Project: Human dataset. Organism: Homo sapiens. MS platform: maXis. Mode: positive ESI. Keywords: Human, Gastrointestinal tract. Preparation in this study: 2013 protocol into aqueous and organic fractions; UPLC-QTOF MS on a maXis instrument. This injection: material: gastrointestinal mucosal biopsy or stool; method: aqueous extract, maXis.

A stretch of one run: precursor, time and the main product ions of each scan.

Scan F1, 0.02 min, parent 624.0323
strong (>30%): 622.0278
medium (5-30%): 540.0038 477.9864
weak (<5%): 558.0151 393.9709 624.0304 475.9920 455.9881 541.0094 413.9749 415.9716 331.9549 289.9417

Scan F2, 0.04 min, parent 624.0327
strong (>30%): 622.0283
medium (5-30%): 540.0041
weak (<5%): 477.9872 558.0148 475.9921 393.9703 624.0305 455.9850 415.9711 541.0094 413.9764 331.9533 351.9594

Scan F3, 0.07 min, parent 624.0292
strong (>30%): 622.0282
medium (5-30%): 540.0057
weak (<5%): 477.9884 475.9926 393.9684 558.0137 455.9846 624.0324 413.9770 415.9716 541.0041 331.9503 351.9602

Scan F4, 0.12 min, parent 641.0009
strong (>30%): 602.0150 603.0291 637.9691 415.9739 512.3619 460.8177
medium (5-30%): 167.1811 462.5496 487.4581 333.9382 622.0171 547.5716 288.9575 319.8587 388.8298 456.9775 360.8981 581.9999 331.9627 433.9759 445.7548 417.0218

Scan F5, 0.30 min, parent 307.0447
strong (>30%): 162.0212 142.0325 116.0153 130.0508 144.0097 179.0480 233.0583
medium (5-30%): 184.0749 174.8952 141.0469 231.0475 187.0557 210.0124 172.9433 235.0212 245.0551 174.0359 177.0313 265.0270 164.0115 170.0267 132.9878

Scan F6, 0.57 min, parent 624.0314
strong (>30%): 622.0285
medium (5-30%): 540.0051 477.9881
weak (<5%): 558.0157 475.9928 393.9696 455.9869 415.9713 624.0325 413.9771 331.9529 541.0052 289.9413 287.9462 457.9816 351.9595 269.9366

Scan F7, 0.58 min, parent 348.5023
strong (>30%): 136.0614
medium (5-30%): 238.8906 322.8308 194.0683 97.0257 110.0720 250.0947 117.0576 137.0449 192.8890 314.1575 223.1198 300.8475 156.8892 202.9398 216.8736 295.8594 215.1128 208.9978 246.1041 292.9398 150.0648

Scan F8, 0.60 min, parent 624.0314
strong (>30%): 622.0278
medium (5-30%): 540.0055 477.9886
weak (<5%): 558.0161 475.9913 393.9697 455.9890 541.0092 413.9762 415.9718 624.0313 331.9524 289.9425 269.9371 351.9613 457.9827

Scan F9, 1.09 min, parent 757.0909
strong (>30%): 644.0055
medium (5-30%): 645.0063 136.0732 645.9981 499.9819 581.3336 137.0728 525.2544 592.3693 600.7838 503.3206
weak (<5%): 503.3573 181.0659 613.7114 713.8849 395.9816 647.9643 665.3292 369.8993 457.9814 613.6572 705.9996

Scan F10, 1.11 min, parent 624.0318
strong (>30%): 622.0283
medium (5-30%): 540.0040 477.9874
weak (<5%): 558.0143 393.9699 455.9869 624.0333 413.9762 475.9925 541.0090 415.9711 331.9540 457.9863 351.9591 289.9444

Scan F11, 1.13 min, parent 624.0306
strong (>30%): 622.0287
medium (5-30%): 540.0046 477.9892
weak (<5%): 558.0143 475.9914 393.9708 455.9857 624.0324 415.9721 541.0103 413.9776 331.9524 353.9569 559.0134 289.9427 351.9601

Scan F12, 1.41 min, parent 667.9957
strong (>30%): 622.0281
medium (5-30%): 623.0329 540.0085 413.9667
weak (<5%): 477.9880 461.8651 571.2048 354.9416 472.3517 232.0484 254.9269 542.9477 215.0368 272.9435 493.3640 620.9900 624.0306 631.1437 349.8345 602.0191 455.7775 476.2874

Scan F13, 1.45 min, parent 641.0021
strong (>30%): 602.0193 603.0295 517.9934 525.2178 619.9899 394.8260
medium (5-30%): 250.9039 514.7436 328.9962 593.4063 500.7699 541.0020 265.1129 267.9492 175.1194 572.1187 641.0079 221.9945 320.0013 352.0381 230.9221 244.9845

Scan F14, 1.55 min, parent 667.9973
strong (>30%): 622.0259
medium (5-30%): 623.0308 540.0047 541.9977 518.4484 477.9872 624.0367
weak (<5%): 541.0129 504.4777 270.9384 341.8330 342.2416 318.8843 512.8218 621.9214 643.8975 621.6451 379.1545 561.8825 578.3718 366.9769 408.7562

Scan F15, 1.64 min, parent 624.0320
strong (>30%): 622.0281
medium (5-30%): 540.0042 477.9874
weak (<5%): 558.0151 475.9917 393.9705 624.0298 455.9872 413.9753 415.9713 541.0063 331.9531 351.9577 457.9819

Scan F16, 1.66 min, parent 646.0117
strong (>30%): 644.0055
medium (5-30%): 311.1064 488.8566 497.0756 359.2479 602.0096 357.2213 358.2376 350.8254 383.0668 395.4747 404.8343 336.1715 581.8565 381.9108 536.0508 533.2253 341.2481 590.2977 237.0318 401.3380 395.8468

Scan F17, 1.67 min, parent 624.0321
strong (>30%): 622.0286
medium (5-30%): 540.0052
weak (<5%): 477.9887 558.0152 455.9876 475.9914 393.9716 624.0294 541.0065 413.9739 415.9722 331.9531 351.9615 289.9427

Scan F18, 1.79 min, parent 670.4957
strong (>30%): 622.0312
medium (5-30%): 540.0094 623.0253 522.7803 416.9731 550.4863 510.9530 538.4264 625.0459 667.0085 169.0623 330.8433 390.1614 446.8734 580.3452 333.0878 547.7953 289.9497 511.7496 331.9519 662.7645 596.9213

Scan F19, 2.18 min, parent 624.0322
strong (>30%): 622.0284
medium (5-30%): 540.0048 477.9888
weak (<5%): 393.9700 558.0140 475.9928 455.9852 541.0060 624.0295 331.9543 413.9756 415.9725 351.9591 289.9427 457.9816 478.9858

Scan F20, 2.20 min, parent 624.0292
strong (>30%): 622.0286
medium (5-30%): 540.0056 558.0137
weak (<5%): 477.9881 475.9920 455.9884 393.9700 624.0322 415.9719 413.9763 541.0060 331.9535 289.9438 457.9843 351.9580 559.0184 353.9532

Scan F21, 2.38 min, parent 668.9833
strong (>30%): 622.0284 623.0288
medium (5-30%): 540.0049 582.0089 558.0054 289.9361 455.9886 624.0230 395.9628 476.0181 456.9850 585.2844 636.7711 603.0197 415.9554 490.7373 479.1104 434.2538
weak (<5%): 479.1453 648.2624 143.1158 295.1921

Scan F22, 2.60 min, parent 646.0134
strong (>30%): 644.0104
medium (5-30%): 487.7442 403.8180 456.1731 291.1100 223.1168 324.1660 244.1286 389.4073 632.2546 305.8911 495.7633 248.1126 315.1425 570.2638 598.6978 417.2620 603.8610 228.0976 101.0642 457.9388 475.3022

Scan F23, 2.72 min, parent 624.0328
strong (>30%): 622.0283
medium (5-30%): 540.0054 477.9866
weak (<5%): 558.0151 475.9928 393.9706 455.9858 624.0294 413.9757 415.9729 541.0057 331.9535 351.9604

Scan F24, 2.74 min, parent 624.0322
strong (>30%): 622.0286
medium (5-30%): 540.0051 477.9895
weak (<5%): 558.0141 393.9696 475.9931 624.0306 413.9755 415.9717 455.9861 541.0076 351.9604 457.9835 331.9537

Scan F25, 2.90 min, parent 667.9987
strong (>30%): 622.0274
medium (5-30%): 623.0291 663.2717 110.0678 624.0400 539.9958 463.9892 576.6404 634.2376 317.0850 352.1202 127.0870 520.6938 346.1511 541.0186 133.0632 173.0906 262.1333 327.0856 390.8105 537.9187 132.0687

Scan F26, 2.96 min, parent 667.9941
strong (>30%): 622.0273
medium (5-30%): 623.0251 558.0107 141.0944 660.0007 540.0059 486.1147 530.6686 193.1101 624.0401 394.2250 486.0796 294.9084 371.2324 264.1510 476.9913 438.7196 499.4434 450.4567 239.1600 388.1670 148.0722

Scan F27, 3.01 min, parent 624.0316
strong (>30%): 622.0277
medium (5-30%): 540.0046 477.9898
weak (<5%): 558.0143 393.9707 475.9922 455.9871 624.0276 415.9716 331.9528 541.0073 351.9594 413.9757 289.9435 457.9821

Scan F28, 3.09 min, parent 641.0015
strong (>30%): 602.0152
medium (5-30%): 129.1030 582.0392 475.9878 562.0020 455.9804 355.0844 112.0835 525.3590 445.9945 537.1664 602.9941 569.2341 486.4745 126.0659 433.9760 547.2458 115.0849 294.9016 554.7156 637.9774 328.9310

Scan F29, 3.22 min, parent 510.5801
strong (>30%): 136.0753 110.0707 417.2450 304.1636 488.2812 287.1314 269.1189 436.2266 365.1927 201.0882 173.0936 157.1356 337.1962 266.1217 370.6783 489.2828 258.1103 155.0805
medium (5-30%): 158.0889 181.1050 175.1169 248.1100

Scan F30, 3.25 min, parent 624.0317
strong (>30%): 622.0284
medium (5-30%): 540.0046 477.9879
weak (<5%): 558.0146 624.0324 475.9926 393.9710 455.9874 413.9764 415.9690 289.9438 331.9541 457.9822 541.0063

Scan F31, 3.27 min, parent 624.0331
strong (>30%): 622.0282
medium (5-30%): 540.0055
weak (<5%): 477.9904 558.0138 475.9932 624.0311 393.9702 415.9702 455.9854 413.9762 541.0067 331.9537 269.9366 289.9417 351.9586

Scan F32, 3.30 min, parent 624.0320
strong (>30%): 622.0283
medium (5-30%): 540.0048
weak (<5%): 477.9887 475.9929 558.0157 455.9871 393.9686 624.0306 541.0070 413.9756 331.9520 415.9725 289.9444 351.9603

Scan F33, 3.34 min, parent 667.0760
strong (>30%): 622.0247 129.1013
medium (5-30%): 173.1283 623.0469 110.0685 261.1472 623.0218 558.0029 459.3109 129.1278 642.9633 455.1531 199.1049 442.1904 659.8063 257.1465 602.3161 400.0631 494.2486 620.8005 477.9845 500.7607

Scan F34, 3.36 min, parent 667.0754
strong (>30%): 622.0270
medium (5-30%): 623.0301 602.2870 478.0028 430.1949 540.0084 408.2332 148.0698 457.2064 130.0999 472.2783 628.2449 535.2724 656.0646 485.2638 487.3002 508.2664 492.4893 557.7762 591.3185 224.0661 584.9186

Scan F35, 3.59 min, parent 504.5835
strong (>30%): 129.1015 424.2187 136.0739
medium (5-30%): 227.0660 153.0613 233.0963 250.1156 226.1138 171.0764 130.0858 229.0597 278.1216 310.1751 102.0528 245.0759 130.1027 197.1244 197.1762 219.0809 134.0084 376.1336 203.0899

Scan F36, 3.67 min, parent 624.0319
strong (>30%): 622.0286
medium (5-30%): 540.0043 558.0137
weak (<5%): 477.9881 624.0320 455.9873 393.9702 475.9904 351.9573 413.9761 415.9715 541.0074 331.9540 395.9654

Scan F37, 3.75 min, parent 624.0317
strong (>30%): 622.0291
medium (5-30%): 540.0053 477.9882
weak (<5%): 558.0157 624.0322 393.9706 475.9907 455.9866 413.9749 415.9718 541.0066 331.9529 351.9593 129.1021 289.9425 457.9869

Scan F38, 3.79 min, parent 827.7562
strong (>30%): 129.1015
medium (5-30%): 226.1164 240.1333 244.1290 213.0870 183.1479 187.0689 344.1277 185.0911 217.0809 355.1660 544.2029 325.1834 313.1895 209.0903 195.0752 424.2167 753.4160 543.2836 222.1277 230.1116 773.6389

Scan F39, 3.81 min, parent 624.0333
strong (>30%): 622.0287
medium (5-30%): 540.0054 477.9889
weak (<5%): 558.0148 475.9939 455.9861 393.9704 624.0306 541.0066 415.9715 129.1013 413.9767 331.9518 457.9850 289.9408

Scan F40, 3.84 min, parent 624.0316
strong (>30%): 622.0286
medium (5-30%): 540.0059
weak (<5%): 477.9881 558.0137 393.9709 475.9932 624.0308 455.9868 413.9763 541.0085 331.9539 351.9602 415.9707 129.1012 353.9538 269.9403

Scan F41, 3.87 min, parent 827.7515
strong (>30%): 129.1022
medium (5-30%): 217.0828 226.1184 183.1472 240.1339 244.1287 198.1211 313.1873 187.0704 102.0543 130.1059 211.1442 619.3041 258.1114 185.0918 227.0635 216.1336 544.1982 195.1141 442.2198 810.4100 414.2348

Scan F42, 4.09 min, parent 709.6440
strong (>30%): 129.1021 226.1208
medium (5-30%): 240.1323 213.0848 217.0781 106.0477 635.3433 101.0693 199.0621 258.1466 209.0897 619.2982 230.1105 415.1594 215.1458 442.2321 141.0945 183.1463 185.0997 296.1539 197.1693 344.1243

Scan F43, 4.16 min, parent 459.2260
strong (>30%): 110.0698 237.1220 136.0740 130.0858 400.1637 246.1776 120.0825 235.1168 283.1458 207.1211 166.0611
medium (5-30%): 129.1028 238.1292 432.1955 175.1183 197.1008 257.1395 225.0954 207.0897 407.2043 304.1426 446.2023

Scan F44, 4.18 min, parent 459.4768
strong (>30%): 136.0747 110.0712 120.0795 237.1219
medium (5-30%): 192.1013 207.1236 235.1208 129.1009 174.0901 162.1026 246.1048 130.0841 283.1426 166.0604 285.1326 400.1625 212.1190 225.0972 138.0673 101.0710 397.6740 282.1236

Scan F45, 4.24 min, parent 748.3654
strong (>30%): 203.1024
medium (5-30%): 705.9932 730.3536 226.1141 129.0982 283.1422 474.2792 396.2189 351.2022 204.1070 622.0295 507.2565 397.2250 265.1386 473.2391 195.1483 335.9455 364.1854 167.0826 554.8051 633.3058 189.0879

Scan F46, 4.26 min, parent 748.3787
strong (>30%): 203.1021 396.2283
medium (5-30%): 185.0928 172.1122 213.0864 332.1698 564.2683 227.1243 283.1411 397.2288 226.1201 204.1063 318.1296 536.2606 155.0815 602.0169 519.2601 705.9691 440.2136 504.2050 570.3020 350.1774

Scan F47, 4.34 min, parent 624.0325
strong (>30%): 622.0284
medium (5-30%): 540.0052
weak (<5%): 477.9879 558.0161 393.9703 475.9929 415.9716 455.9865 624.0334 541.0081 413.9764 351.9592 331.9531 290.9286 311.9460 291.9390 287.9490 269.9380

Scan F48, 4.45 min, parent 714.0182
strong (>30%): 249.1228 120.0809 277.1154 129.1022 471.3253 226.1555 207.1120 157.0612 578.3082 407.1485
medium (5-30%): 326.1663 227.1541 229.1151 426.7263 213.0851 490.2018 492.2376 203.1005 346.1386 642.3896 340.2035 266.1506

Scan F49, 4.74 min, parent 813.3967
strong (>30%): 216.0995 256.1416 284.1266 344.1582 605.2766 213.0866 156.0753
medium (5-30%): 552.2648 110.0711 327.1292 233.1204 285.1156 606.2816 725.3604 324.1236 293.1304 562.7872 345.1526 478.7057 761.3741 309.1211 715.3428

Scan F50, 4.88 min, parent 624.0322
strong (>30%): 622.0279
medium (5-30%): 540.0047 477.9881
weak (<5%): 558.0157 455.9855 393.9692 624.0303 475.9939 413.9766 541.0071 351.9587 415.9731 331.9525

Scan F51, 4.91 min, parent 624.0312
strong (>30%): 622.0280
medium (5-30%): 540.0033
weak (<5%): 477.9876 558.0174 393.9704 475.9925 541.0042 455.9847 415.9723 331.9511 624.0329 413.9753 351.9594 457.9808

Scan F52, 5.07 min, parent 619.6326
strong (>30%): 540.0050 477.9897
medium (5-30%): 558.0157 475.9944 413.9760 393.9720 455.9880 415.9734 331.9537 269.9361 457.9827 541.0059 201.1223 125.9896 289.9429 290.9262 287.9488 351.9615 229.1203
weak (<5%): 291.9373 391.9745 395.9673

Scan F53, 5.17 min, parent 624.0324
strong (>30%): 622.0285
medium (5-30%): 540.0055 477.9899
weak (<5%): 558.0152 393.9686 475.9950 624.0334 455.9873 331.9530 415.9727 413.9752 541.0071 269.9370 457.9827 289.9416

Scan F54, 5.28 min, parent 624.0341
strong (>30%): 622.0287
medium (5-30%): 540.0052 477.9882 558.0133
weak (<5%): 624.0331 475.9913 393.9695 455.9875 415.9709 541.0057 413.9756 331.9537 351.9598 267.9387 352.9424 478.9866 457.9801 289.9449

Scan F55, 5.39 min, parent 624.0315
strong (>30%): 622.0281
medium (5-30%): 540.0046 477.9879
weak (<5%): 558.0156 393.9694 475.9922 455.9871 624.0302 415.9706 413.9735 541.0082 331.9521 289.9429 457.9832

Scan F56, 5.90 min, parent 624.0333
strong (>30%): 622.0290
medium (5-30%): 540.0040 477.9891
weak (<5%): 558.0178 624.0338 475.9935 455.9861 393.9721 541.0115 415.9714 413.9776 353.9550 331.9525 351.9604 289.9449 478.9891

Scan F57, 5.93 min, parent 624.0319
strong (>30%): 622.0284
medium (5-30%): 540.0042
weak (<5%): 477.9879 558.0158 393.9693 624.0323 475.9938 455.9870 413.9758 415.9717 331.9547 541.0098 289.9423 351.9591 457.9839

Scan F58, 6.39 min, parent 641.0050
strong (>30%): 602.0235 203.0710 291.1370 582.0225 569.3084 177.1116 537.9923 622.0518 480.1957 275.1344 561.0003 553.0013 268.0858 237.1390 226.1113 240.1152 488.4121 147.0616 151.0634 166.0855 181.0585 193.1101

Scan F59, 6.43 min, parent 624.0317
strong (>30%): 622.0292
medium (5-30%): 540.0060 477.9882
weak (<5%): 558.0132 475.9944 624.0343 393.9699 455.9864 415.9719 413.9754 541.0089

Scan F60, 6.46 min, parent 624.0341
strong (>30%): 622.0289
medium (5-30%): 540.0051
weak (<5%): 477.9879 558.0142 475.9941 393.9703 624.0313 455.9851 413.9741 541.0052 331.9530 351.9587 415.9723 457.9850 289.9444
